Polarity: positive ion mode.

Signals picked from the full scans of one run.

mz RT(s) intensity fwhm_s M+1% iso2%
381.342 14 2.0e4 7 - -
351.022 14 1.7e4 4 - -
366.386 14 1.7e4 9 - -
369.351 15 2.7e7 9 32 5
354.270 15 4.2e6 9 12 -
394.289 15 2.2e6 9 12 -
367.336 15 1.7e6 9 31 -
398.275 15 3.7e5 9 - -
396.280 15 3.0e5 9 - -
368.316 15 1.5e5 9 - -
356.352 15 1.4e5 9 - -
387.311 15 1.3e5 9 - -
355.343 15 1.3e5 9 - -
377.298 15 1.1e5 9 - -
370.386 15 1.0e5 9 - -
398.327 15 9.7e4 9 - -
386.326 15 6.9e4 9 - -
375.173 15 6.2e4 9 - -
382.334 15 4.7e4 9 - -
358.397 15 4.3e4 9 - -
381.226 15 2.6e4 9 - -
379.299 15 2.5e4 3 - -
390.169 15 2.4e4 9 - -
366.187 15 2.2e4 4 - -
360.957 15 2.0e4 9 - -
364.357 15 2.0e4 9 - -
378.321 15 2.0e4 9 - -
360.324 16 4.0e6 9 - -
358.228 16 3.0e5 9 - -
374.303 16 2.9e5 9 - -
361.192 16 1.9e5 9 21 -
396.432 16 1.6e5 9 - -
383.366 16 9.0e4 9 - -
393.210 16 8.6e4 9 23 -
386.399 16 6.5e4 9 - -
377.194 16 5.4e4 9 - -
373.350 16 4.4e4 9 - -
387.135 16 2.7e4 9 - -
361.035 16 2.4e4 9 - -
392.347 16 2.4e4 4 - -
